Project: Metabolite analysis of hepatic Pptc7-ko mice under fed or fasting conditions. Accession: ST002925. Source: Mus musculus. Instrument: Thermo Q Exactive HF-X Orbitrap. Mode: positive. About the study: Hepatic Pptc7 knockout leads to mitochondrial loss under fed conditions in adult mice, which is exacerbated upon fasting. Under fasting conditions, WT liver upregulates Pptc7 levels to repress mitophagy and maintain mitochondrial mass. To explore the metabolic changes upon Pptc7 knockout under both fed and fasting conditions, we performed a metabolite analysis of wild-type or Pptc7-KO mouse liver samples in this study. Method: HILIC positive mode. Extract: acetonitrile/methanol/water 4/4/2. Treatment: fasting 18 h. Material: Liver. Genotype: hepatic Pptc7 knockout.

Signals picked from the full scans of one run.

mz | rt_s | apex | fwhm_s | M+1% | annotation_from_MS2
175.001 | 191 | 5.0e6 | 24 | - |
178.072 | 191 | 4.9e6 | 25 | 9 |
137.046 | 192 | 2.2e8 | 24 | 6 |
159.027 | 192 | 3.2e7 | 24 | 6 |
318.300 | 199 | 2.2e7 | 15 | - |
136.048 | 200 | 5.1e6 | 8 | - |
319.303 | 200 | 4.5e6 | 15 | - |
136.048 | 204 | 5.4e6 | 7 | - |
246.242 | 207 | 8.7e7 | 14 | 16 | C14H32NO2+
776.511 | 211 | 7.3e6 | 22 | 53 |
114.066 | 212 | 1.1e8 | 29 | 5 | C4H8N3O+
290.268 | 212 | 6.9e6 | 15 | 18 | C16H36NO3+
136.048 | 212 | 4.9e6 | 5 | - |
240.149 | 223 | 6.4e6 | 10 | 17 | C15H17N3 [M+H]+
218.211 | 226 | 5.4e7 | 15 | 13 | C12H28NO2+
130.159 | 227 | 6.9e6 | 53 | - |
874.563 | 233 | 1.0e7 | 16 | 63 |
212.118 | 233 | 4.6e8 | 15 | 14 |
213.115 | 233 | 5.5e6 | 14 | 14 |
232.118 | 239 | 4.4e6 | 11 | - |
230.247 | 251 | 5.0e6 | 103 | 16 |
130.159 | 277 | 1.4e8 | 14 | 9 |
331.204 | 281 | 1.6e7 | 52 | 18 | C16H31N2O3S+
254.105 | 295 | 6.8e6 | 24 | 10 |
329.279 | 305 | 9.7e6 | 15 | - |
230.247 | 319 | 2.5e7 | 16 | 15 |
202.216 | 337 | 7.3e6 | 17 | 13 |
218.211 | 347 | 1.4e7 | 19 | 14 | C12H28NO2+
112.051 | 347 | 7.5e6 | 38 | 5 | C4H6N3O+
289.248 | 356 | 1.2e7 | 20 | 15 |
174.185 | 371 | 5.4e6 | 20 | - |
663.453 | 380 | 2.6e7 | 183 | 45 | Tris(2,4-di-tert-butylphenyl)phosphate, C42H63O4P [M+H]+
790.536 | 382 | 1.2e7 | 23 | 47 |
792.551 | 385 | 9.3e6 | 23 | 46 |
202.180 | 388 | 1.2e8 | 30 | 12 |
767.539 | 391 | 5.0e6 | 22 | - |
768.552 | 393 | 2.2e7 | 19 | 46 |
766.534 | 393 | 1.3e7 | 22 | - |
318.300 | 394 | 2.1e7 | 14 | 20 |
764.521 | 395 | 5.6e7 | 12 | 47 | PE 38:6, C43H74NO8P [M+H]+
740.521 | 397 | 2.2e7 | 12 | 46 | PE 36:4, C41H74NO8P [M+H]+
786.503 | 397 | 8.1e6 | 13 | - |
762.504 | 397 | 5.9e6 | 13 | 42 | C41H74NNaO8P+
218.138 | 397 | 4.8e6 | 15 | 10 | C10H20NO4+
742.536 | 405 | 1.2e7 | 10 | 43 | PE 36:3, C41H76NO8P [M+H]+
744.552 | 406 | 8.3e6 | 9 | 46 |
105.043 | 407 | 1.6e7 | 385 | - |
290.268 | 408 | 6.6e6 | 11 | 17 | C16H36NO3+
716.521 | 409 | 2.3e7 | 6 | 45 | PE 34:2, C39H74NO8P [M+H]+
304.299 | 409 | 4.9e6 | 24 | 24 | C21H38N+
738.504 | 409 | 4.8e6 | 20 | 43 |
104.993 | 411 | 6.4e6 | 29 | - |
138.127 | 411 | 7.3e6 | 95 | - | C9H16N+
302.195 | 416 | 1.5e7 | 14 | 17 |
291.069 | 417 | 1.7e7 | 8 | 11 |
285.217 | 417 | 1.5e7 | 9 | 16 |
307.043 | 417 | 4.5e6 | 8 | 12 |
137.046 | 418 | 6.7e7 | 9 | 5 |
269.087 | 418 | 1.6e7 | 9 | 11 |
627.533 | 422 | 1.7e7 | 6 | 46 |
204.087 | 422 | 5.7e6 | 15 | 13 | C9H18NS2+
806.568 | 423 | 3.7e8 | 8 | 50 | PC 38:6, C46H80NO8P [M+H]+
782.568 | 423 | 3.0e8 | 8 | 47 |
810.598 | 423 | 8.0e7 | 7 | 49 | PC 38:4, C46H84NO8P [M+H]+
834.598 | 423 | 6.3e7 | 6 | 53 | PC 40:6, C48H84NO8P [M+H]+
832.583 | 423 | 4.6e7 | 6 | 55 | C46H84NNaO8P+
804.551 | 423 | 2.8e7 | 9 | 50 |
828.549 | 423 | 2.4e7 | 13 | 50 | C46H80NNaO8P+
830.565 | 423 | 1.2e7 | 8 | 53 |
778.535 | 427 | 7.5e6 | 10 | 42 | C42H78NO8P [M+Na]+
813.615 | 427 | 4.5e6 | 8 | 34 |
784.581 | 427 | 1.4e8 | 9 | 41 |
786.598 | 427 | 1.2e8 | 8 | 49 | PC 36:2, C44H84NO8P [M+H]+
780.550 | 427 | 6.8e7 | 13 | 47 | C42H80NO8P [M+Na]+
756.552 | 428 | 8.1e7 | 9 | 47 | C42H78NO8P [M+H]+
772.582 | 428 | 8.9e6 | 5 | 43 | C43H83NO8P+
83.061 | 428 | 6.5e6 | 4 | - |
754.537 | 428 | 4.4e6 | 12 | 47 |
758.568 | 429 | 8.6e8 | 9 | 46 | C42H81NO8P+
184.073 | 429 | 6.4e6 | 11 | - | C5H15NO4P+
744.553 | 429 | 6.0e6 | 6 | 40 | C41H78NO8P [M+H]+
732.552 | 430 | 2.8e7 | 6 | 43 |
730.537 | 431 | 7.4e6 | 6 | 51 | C40H77NO8P+
118.123 | 431 | 4.3e6 | 2 | - | C6H16NO+
734.567 | 431 | 1.9e7 | 6 | 39 |
796.523 | 431 | 6.3e6 | 9 | 46 | C42H80KNO8P+
291.069 | 432 | 7.0e6 | 4 | 13 |
190.126 | 433 | 1.5e7 | 7 | 10 |
663.452 | 433 | 9.2e6 | 11 | 46 | Tris(2,4-di-tert-butylphenyl)phosphate, C42H63O4P [M+H]+
105.043 | 433 | 6.6e6 | 13 | - |
118.123 | 434 | 1.1e7 | 8 | 6 | C6H16NO+
247.166 | 434 | 6.5e6 | 8 | 13 |
88.076 | 435 | 3.1e7 | 8 | 5 |
150.112 | 435 | 1.2e7 | 7 | 8 |
120.081 | 436 | 4.4e6 | 7 | 9 |
245.186 | 436 | 1.1e7 | 10 | 14 | C12H25N2O3+
448.341 | 436 | 5.9e6 | 7 | 27 | C27H46NO4+
750.521 | 436 | 5.0e6 | 8 | 54 |
129.102 | 436 | 4.6e6 | 7 | 8 |
86.097 | 437 | 5.9e6 | 12 | - |
426.357 | 439 | 7.4e7 | 6 | 27 | C25H48NO4+
424.341 | 439 | 3.7e7 | 5 | 27 | C25H46NO4+
834.598 | 440 | 7.4e7 | 3 | 51 | PC 40:6, C48H84NO8P [M+H]+
832.583 | 440 | 6.7e7 | 3 | 51 | C46H84NNaO8P+
856.580 | 440 | 1.1e7 | 3 | 49 |
854.565 | 440 | 8.5e6 | 3 | 58 | C48H82NO8P [M+Na]+
830.565 | 441 | 2.0e7 | 3 | 46 |
820.582 | 441 | 4.7e6 | 3 | 49 | C47H83NO8P+
810.598 | 441 | 7.8e7 | 4 | 48 | PC 38:4, C46H84NO8P [M+H]+
844.523 | 441 | 4.9e6 | 4 | 69 |
806.567 | 442 | 4.9e8 | 3 | 50 | C46H81NO8P+
828.549 | 442 | 4.0e7 | 4 | 50 |
796.582 | 442 | 4.6e6 | 4 | 46 |
782.568 | 442 | 3.6e8 | 3 | 50 |
804.550 | 442 | 3.8e7 | 3 | 53 |
820.522 | 443 | 4.4e6 | 3 | 52 | C42H81KNNaO8P+
784.581 | 444 | 1.6e8 | 3 | 45 |
786.598 | 444 | 1.5e8 | 3 | 46 | PC 36:2, C44H84NO8P [M+H]+
772.582 | 445 | 9.3e6 | 3 | 46 | C43H82NO8P [M+H]+
778.535 | 445 | 8.8e6 | 5 | 49 | C42H78NO8P [M+Na]+
770.567 | 445 | 5.2e6 | 3 | 42 | C43H81NO8P+
758.568 | 445 | 9.6e8 | 3 | 46 | C42H81NO8P+
756.552 | 445 | 9.2e7 | 3 | 50 |
780.550 | 445 | 7.9e7 | 6 | 46 | C42H80NO8P [M+Na]+
184.073 | 445 | 5.3e6 | 6 | 7 | C5H15NO4P+
796.523 | 446 | 9.6e6 | 5 | 47 |
744.553 | 446 | 7.1e6 | 3 | 46 | C41H78NO8P [M+H]+
732.552 | 447 | 3.4e7 | 3 | 44 |
730.537 | 447 | 1.0e7 | 3 | 47 |
734.567 | 447 | 2.0e7 | 3 | 43 |
199.999 | 447 | 1.4e7 | 16 | - |
754.536 | 447 | 6.4e6 | 6 | 40 |
400.341 | 448 | 4.2e7 | 5 | 25 | C23H46NO4+
398.326 | 448 | 2.3e7 | 6 | 25 | C23H44NO4 [M]+
422.324 | 448 | 4.6e6 | 6 | 28 | C23H45NNaO4+
165.051 | 449 | 1.3e7 | 35 | - |
370.294 | 449 | 9.4e6 | 9 | 23 |
222.055 | 449 | 8.4e6 | 34 | 9 |
199.001 | 449 | 7.8e6 | 13 | - |
222.005 | 449 | 5.7e6 | 11 | 7 |
396.310 | 449 | 4.7e6 | 6 | 25 | CAR 16:2, C23H41NO4 [M+H]+
181.028 | 450 | 2.6e7 | 36 | 7 |
245.185 | 451 | 1.7e7 | 5 | 12 |
721.506 | 452 | 1.1e7 | 16 | 49 |
372.310 | 452 | 1.4e7 | 9 | 22 |
105.043 | 452 | 7.3e6 | 34 | - |
344.279 | 457 | 5.7e6 | 7 | 22 |
149.018 | 460 | 3.4e7 | 9 | 5 |
190.045 | 460 | 5.2e6 | 9 | 7 |
275.047 | 460 | 4.6e6 | 7 | 9 |
509.431 | 462 | 1.9e7 | 6 | 34 | Bis(1,2,2,6,6-pentamethyl-4-piperidyl) sebacate, C30H56N2O4 [M+H]+
255.219 | 462 | 1.8e7 | 6 | 33 |
158.154 | 463 | 4.6e7 | 5 | 10 |
426.357 | 465 | 1.1e8 | 3 | 28 | C25H48NO4+
448.340 | 465 | 8.9e6 | 5 | 27 | C27H46NO4+
428.373 | 465 | 4.8e6 | 3 | 36 |
446.323 | 466 | 8.5e6 | 3 | 25 |
424.341 | 466 | 1.3e8 | 3 | 28 | C25H46NO4+
176.128 | 466 | 3.3e7 | 4 | 9 | C8H18NO3+
166.072 | 466 | 4.6e6 | 8 | 6 |
400.341 | 467 | 2.6e8 | 3 | 26 | C23H46NO4+
422.325 | 467 | 2.4e7 | 3 | 25 | C25H44NO4+
420.308 | 467 | 7.7e6 | 3 | 24 |
394.294 | 467 | 7.5e6 | 5 | 25 | C23H40NO4+
526.292 | 467 | 4.4e6 | 3 | 28 |
398.326 | 468 | 1.2e8 | 3 | 25 | C23H44NO4+
135.003 | 468 | 1.6e7 | 7 | 3 |
813.683 | 468 | 5.0e6 | 3 | 57 | SM 42:2;O2, C47H93N2O6P [M+H]+
396.310 | 468 | 3.2e7 | 3 | 24 | CAR 16:2, C23H41NO4 [M+H]+
386.326 | 469 | 7.8e6 | 3 | 26 | CAR 15:0, C22H43NO4 [M+H]+
370.294 | 470 | 6.2e7 | 3 | 24 |
544.338 | 470 | 6.9e6 | 9 | 32 |
663.452 | 470 | 5.7e6 | 37 | - | Tris(2,4-di-tert-butylphenyl)phosphate, C42H63O4P [M+H]+
372.310 | 470 | 9.1e7 | 3 | 24 |
164.056 | 470 | 4.5e7 | 5 | 6 |
368.279 | 471 | 1.3e7 | 3 | 25 | CAR 14:2, C21H37NO4 [M+H]+
524.370 | 472 | 1.5e7 | 8 | 29 | LPC 18:0, C26H54NO7P [M+H]+
546.352 | 472 | 4.5e6 | 6 | 31 |
703.574 | 473 | 1.0e7 | 3 | 42 |
454.292 | 473 | 8.6e6 | 3 | 24 | LPE 16:0, C21H44NO7P [M+H]+
522.355 | 473 | 8.5e6 | 7 | 30 |
542.321 | 473 | 7.3e6 | 5 | 28 | C26H50NO7P [M+Na]+
118.123 | 473 | 7.1e6 | 8 | 7 | C6H16NO+
344.279 | 474 | 2.8e7 | 3 | 21 |
520.339 | 474 | 2.3e7 | 4 | 29 | LPC 18:2, C26H50NO7P [M+H]+
205.154 | 475 | 3.1e7 | 5 | 9 | C9H21N2O3+
342.263 | 475 | 1.0e7 | 4 | 21 | CAR 12:1, C19H35NO4 [M+H]+
116.071 | 475 | 8.3e6 | 5 | 5 | C5H10NO2+
496.339 | 475 | 1.1e8 | 4 | 27 | LPC 16:0, C24H50NO7P [M+H]+
518.321 | 475 | 3.2e7 | 4 | 25 | LPC 16:0, C24H50NO7P [M+Na]+
146.019 | 476 | 6.8e6 | 11 | 5 |
104.993 | 477 | 1.1e7 | 11 | - |
186.995 | 477 | 7.0e6 | 10 | 5 |
150.095 | 478 | 5.8e7 | 5 | 6 | C6H16NOS+
90.092 | 478 | 5.3e6 | 5 | 4 |
386.289 | 479 | 4.3e6 | 4 | 23 |
316.248 | 479 | 5.2e7 | 3 | 19 | CAR 10:0, C17H33NO4 [M+H]+
314.232 | 479 | 7.4e6 | 3 | 17 | CAR 10:1, C17H32NO4 [M]+
116.107 | 481 | 5.6e6 | 6 | 6 | C6H14NO+
442.352 | 483 | 1.4e7 | 4 | 28 | CAR 18:1;O, C25H47NO5 [M+H]+
144.982 | 483 | 7.8e6 | 6 | 4 |
568.339 | 483 | 4.9e6 | 3 | 32 | LPC 22:6, C30H50NO7P [M+H]+
544.338 | 485 | 9.0e6 | 4 | 30 | LPC 20:4, C28H50NO7P [M+H]+
440.336 | 485 | 1.4e7 | 3 | 28 | CAR 18:2;O, C25H45NO5 [M+H]+
524.370 | 486 | 4.2e7 | 3 | 29 | LPC 18:0, C26H54NO7P [M+H]+
522.355 | 486 | 2.5e7 | 3 | 28 |
83.061 | 486 | 8.8e6 | 126 | - |
142.122 | 486 | 6.6e6 | 12 | 9 | C8H16NO+
546.352 | 486 | 5.6e6 | 3 | 29 |
288.216 | 487 | 7.0e7 | 2 | 16 |
416.336 | 487 | 5.6e7 | 3 | 26 | CAR 16:0;O, C23H45NO5 [M+H]+
414.321 | 487 | 5.5e7 | 3 | 25 | CAR 16:1;O, C23H43NO5 [M+H]+
520.339 | 487 | 8.7e7 | 3 | 29 | LPC 18:2, C26H50NO7P [M+H]+
412.305 | 487 | 2.0e7 | 4 | 25 | CAR 16:2;O, C23H41NO5 [M+H]+
104.107 | 487 | 7.9e6 | 18 | - | C5H14NO [M]+
542.321 | 488 | 2.2e7 | 3 | 29 | C26H50NO7P [M+Na]+
496.339 | 488 | 3.7e8 | 3 | 27 | LPC 16:0, C24H50NO7P [M+H]+
518.321 | 488 | 1.2e8 | 3 | 27 | LPC 16:0, C24H50NO7P [M+Na]+
386.289 | 488 | 2.2e7 | 3 | 22 |
534.295 | 488 | 8.3e6 | 2 | 26 |
494.323 | 489 | 9.0e6 | 3 | 26 |
384.274 | 489 | 4.8e6 | 4 | 22 |
260.185 | 489 | 4.4e6 | 4 | - |
388.305 | 489 | 5.9e6 | 3 | 24 | CAR 14:0;O, C21H41NO5 [M+H]+
166.086 | 492 | 3.7e7 | 9 | 10 | C9H12NO2+
120.081 | 492 | 1.5e7 | 9 | 9 | C8H10N+
160.133 | 494 | 9.3e6 | 5 | 9 |
156.138 | 496 | 4.4e6 | 10 | 10 |
118.123 | 497 | 1.3e7 | 7 | 7 | C6H15NO [M+H]+
260.185 | 500 | 2.4e7 | 4 | 14 |
130.123 | 500 | 1.9e7 | 10 | 8 | C7H16NO+
132.102 | 503 | 1.1e8 | 6 | 7 |
176.065 | 503 | 1.0e7 | 7 | 6 |
74.072 | 503 | 5.0e6 | 4 | 2 |
88.076 | 504 | 1.9e7 | 6 | 5 |
160.075 | 505 | 6.9e6 | 3 | 10 |
86.097 | 506 | 4.3e7 | 15 | 6 |
780.550 | 509 | 5.8e6 | 7 | 48 | C42H80NO8P [M+Na]+
174.149 | 511 | 2.0e8 | 5 | 10 |
721.506 | 511 | 6.6e6 | 11 | 49 |
205.097 | 512 | 9.9e6 | 5 | 13 | C11H13N2O2+
188.070 | 512 | 7.4e6 | 5 | 12 |
116.107 | 513 | 4.9e6 | 4 | 6 | C6H14NO+
246.170 | 513 | 4.3e6 | 5 | 13 |
134.117 | 514 | 9.9e6 | 12 | 6 | C6H16NO2+
102.092 | 515 | 6.9e6 | 4 | 4 |
174.160 | 520 | 1.8e7 | 7 | 9 | C8H20N3O+
186.995 | 520 | 6.7e6 | 64 | - |
146.019 | 520 | 6.2e6 | 66 | - |
129.102 | 520 | 5.4e6 | 9 | 7 | C6H13N2O+
104.993 | 526 | 1.1e7 | 67 | - |
232.154 | 532 | 3.2e7 | 5 | 12 | C11H22NO4+
150.058 | 532 | 8.4e6 | 6 | 5 | Methionine, C5H11NO2S [M+H]+
262.981 | 539 | 5.3e6 | 37 | 7 |
165.051 | 540 | 1.4e7 | 88 | - |
150.112 | 542 | 2.2e7 | 5 | 6 |
172.094 | 542 | 7.3e6 | 5 | 6 |
144.102 | 543 | 3.5e7 | 6 | 8 |
222.055 | 543 | 1.0e7 | 60 | - |
222.005 | 543 | 8.9e6 | 59 | 7 |
181.028 | 544 | 3.7e7 | 60 | - |
148.133 | 545 | 1.3e7 | 7 | 8 | C7H18NO2+
177.134 | 550 | 1.3e7 | 4 | 6 |
176.139 | 551 | 2.5e7 | 5 | 7 |
118.086 | 553 | 9.4e8 | 7 | 6 |
181.094 | 553 | 7.0e6 | 6 | 8 |
140.068 | 553 | 2.5e8 | 6 | 6 |
257.147 | 553 | 1.1e8 | 5 | 10 | C10H22N2NaO4+
235.165 | 553 | 1.2e7 | 5 | 12 | C10H23N2O4+
156.042 | 554 | 2.1e7 | 6 | 5 |
72.081 | 554 | 8.2e6 | 6 | 5 |
221.186 | 555 | 3.5e7 | 4 | 10 |
104.107 | 559 | 9.7e8 | 13 | 0 | C5H14NO [M]+
105.111 | 559 | 5.9e7 | 13 | 3 |
218.138 | 562 | 1.6e7 | 6 | 11 |
104.176 | 562 | 4.4e6 | 8 | - |
134.117 | 564 | 4.4e7 | 6 | 0 | C6H16NO2+
182.081 | 564 | 9.5e6 | 5 | 11 | Tyrosine, C9H11NO3 [M+H]+
130.086 | 569 | 9.5e6 | 5 | 7 | C6H12NO2+
122.081 | 570 | 5.3e6 | 4 | 5 |
104.992 | 573 | 6.8e6 | 16 | - |
138.055 | 577 | 3.1e7 | 4 | 8 | C7H8NO2+
160.037 | 577 | 4.4e6 | 4 | 6 | C7H7NNaO2+
137.071 | 578 | 9.6e6 | 10 | 8 | C7H9N2O+
105.042 | 578 | 6.9e6 | 24 | - |
276.180 | 580 | 5.8e6 | 6 | 13 | CAR 6:0;O, C13H25NO5 [M+H]+
174.123 | 583 | 4.3e6 | 7 | 7 | C7H16N3O2+
204.134 | 583 | 6.9e6 | 8 | 9 | C8H18N3O3+
104.071 | 584 | 2.6e7 | 6 | 5 |
116.071 | 586 | 9.4e7 | 5 | 0 |
70.066 | 586 | 6.6e6 | 6 | 5 |
117.074 | 586 | 5.8e6 | 5 | 6 |
183.043 | 587 | 2.1e7 | 4 | 4 |
205.025 | 587 | 4.4e6 | 4 | - |
141.066 | 591 | 2.0e7 | 11 | 6 |
245.160 | 592 | 7.6e6 | 5 | 11 | C10H21N4O3+
262.164 | 592 | 3.7e7 | 6 | 13 | CAR 5:0;O, C12H23NO5 [M+H]+
168.043 | 593 | 8.7e6 | 4 | 3 |
167.073 | 594 | 1.2e7 | 8 | 6 |
105.043 | 594 | 4.5e6 | 12 | - |
247.057 | 597 | 4.5e6 | 5 | 7 |
261.087 | 598 | 5.3e7 | 4 | 9 | C8H18N2O4S [M+Na]+
499.186 | 598 | 1.8e7 | 3 | 19 |
277.061 | 598 | 1.0e7 | 4 | 9 |
737.284 | 598 | 6.9e6 | 3 | 30 |
297.158 | 598 | 5.9e6 | 4 | 10 |
302.114 | 598 | 5.7e6 | 4 | 8 | C10H21N3NaO4S+
359.103 | 598 | 4.6e6 | 3 | 13 |
239.106 | 598 | 1.7e8 | 4 | 8 |
477.204 | 598 | 1.6e7 | 3 | 19 |
344.184 | 598 | 9.7e6 | 3 | 14 |
148.097 | 598 | 9.1e6 | 6 | 6 | C6H14NO3+
786.163 | 599 | 1.2e7 | 4 | 32 |
106.087 | 599 | 1.1e8 | 9 | 0 |
88.076 | 599 | 1.0e7 | 9 | 4 |
146.081 | 599 | 8.6e6 | 4 | 7 |
107.090 | 599 | 5.2e6 | 9 | 2 |
120.102 | 603 | 2.5e7 | 6 | 5 | C5H14NO2+
83.061 | 603 | 7.7e6 | 51 | - |
148.004 | 605 | 1.1e7 | 8 | - |
108.012 | 606 | 4.3e6 | 3 | - |
127.021 | 607 | 6.5e6 | 6 | - |
126.022 | 608 | 8.4e8 | 6 | 0 |
167.048 | 608 | 1.2e8 | 6 | 4 |
251.036 | 608 | 1.0e8 | 5 | 4 |
501.065 | 608 | 3.6e7 | 5 | 13 |
626.079 | 608 | 2.7e7 | 4 | 17 |
143.048 | 608 | 2.4e7 | 6 | 3 |
127.025 | 608 | 2.0e7 | 6 | - |
169.985 | 608 | 1.5e7 | 2 | - |
376.050 | 608 | 1.0e7 | 5 | 9 |
751.094 | 608 | 8.8e6 | 5 | 27 |
108.012 | 608 | 5.3e6 | 3 | - |
876.108 | 608 | 7.3e6 | 4 | 29 |
83.061 | 608 | 4.9e6 | 3 | - |
523.047 | 608 | 4.6e6 | 7 | 13 |
85.029 | 610 | 1.9e7 | 9 | 5 |
204.123 | 611 | 1.4e9 | 8 | 10 | C9H18NO4+
226.105 | 611 | 6.4e6 | 4 | 11 |
145.049 | 611 | 4.5e6 | 9 | 6 | C6H9O4+
574.094 | 612 | 3.2e7 | 3 | 18 |
288.074 | 612 | 2.6e7 | 5 | 10 | C8H18NO8S+
169.986 | 612 | 6.7e6 | 3 | - |
385.128 | 613 | 1.4e7 | 4 | 13 | S-adenosylhomocysteine, C14H20N6O5S [M+H]+
120.102 | 615 | 2.7e7 | 10 | 6 | C5H14NO2+
181.028 | 615 | 6.3e6 | 18 | 8 |
248.149 | 617 | 3.1e8 | 7 | 12 | CAR 4:0;O, C11H21NO5 [M+H]+
169.986 | 617 | 1.1e7 | 2 | - |
196.097 | 617 | 4.5e6 | 4 | 11 | C10H14NO3+
132.065 | 618 | 2.1e7 | 5 | 6 |
344.206 | 618 | 1.9e7 | 4 | 18 | CAR 10:2;O2, C17H29NO6 [M+H]+
350.101 | 618 | 1.1e7 | 5 | 12 |
130.086 | 619 | 6.9e7 | 4 | 7 | C6H12NO2+
666.131 | 619 | 3.0e7 | 4 | 25 |
175.107 | 619 | 1.2e7 | 4 | 7 |
106.086 | 619 | 1.1e7 | 13 | - | C4H12NO2+
188.128 | 619 | 8.7e6 | 5 | 9 | C9H18NO3+
688.113 | 619 | 4.5e6 | 4 | 26 |
129.066 | 619 | 6.9e7 | 4 | 6 | C5H9N2O2+
120.066 | 619 | 3.6e7 | 4 | 4 |
204.098 | 619 | 1.5e7 | 4 | 9 |
143.081 | 619 | 1.1e7 | 4 | 6 |
136.062 | 619 | 5.5e6 | 5 | 5 |
102.055 | 619 | 5.4e6 | 5 | 5 |
83.061 | 620 | 9.7e6 | 18 | 5 |
169.986 | 620 | 7.3e6 | 2 | - |
104.071 | 622 | 5.3e7 | 5 | 5 |
133.061 | 622 | 5.6e6 | 5 | 5 |
123.055 | 622 | 5.8e6 | 6 | 6 |
90.055 | 624 | 2.9e7 | 8 | 3 |
169.986 | 624 | 6.7e6 | 3 | - |
194.117 | 626 | 5.0e6 | 5 | 13 |
154.058 | 627 | 4.3e7 | 5 | 4 |
285.128 | 627 | 5.0e6 | 4 | 10 |
132.077 | 628 | 1.3e9 | 7 | 5 |
263.146 | 628 | 6.5e7 | 5 | 8 |
136.048 | 628 | 1.5e7 | 5 | 4 |
133.074 | 628 | 1.5e7 | 7 | 5 |
132.175 | 630 | 4.5e6 | 3 | - |
362.217 | 632 | 8.0e6 | 4 | 18 | C17H32NO7+
106.087 | 633 | 5.2e6 | 11 | 5 | C4H12NO2+
114.066 | 634 | 2.5e7 | 17 | 5 |
83.061 | 634 | 7.2e6 | 14 | - |
129.066 | 634 | 1.1e7 | 4 | 5 | C5H9N2O2+
810.132 | 635 | 6.6e6 | 3 | 30 | Acetyl-CoA, C23H38N7O17P3S [M+H]+
481.166 | 635 | 5.8e6 | 3 | 22 |
252.077 | 635 | 2.9e7 | 4 | 9 |
288.101 | 635 | 9.5e6 | 4 | 13 | C11H18N3O4S+
245.106 | 635 | 6.6e6 | 5 | 9 | C9H17N4O2S+
230.096 | 636 | 2.0e8 | 5 | 10 | C9H16N3O2S+
457.168 | 636 | 4.0e7 | 3 | 20 |
186.106 | 636 | 2.8e7 | 5 | 8 |
459.184 | 636 | 1.9e7 | 3 | 21 |
152.049 | 636 | 1.3e7 | 5 | 3 |
244.075 | 636 | 8.4e6 | 5 | 4 |
198.123 | 636 | 6.5e6 | 4 | 9 |
127.032 | 636 | 5.1e6 | 5 | 7 | C5H7N2S+
261.101 | 636 | 4.9e6 | 5 | 7 |
312.116 | 636 | 1.2e7 | 5 | 13 |
118.061 | 637 | 2.4e7 | 4 | 4 |
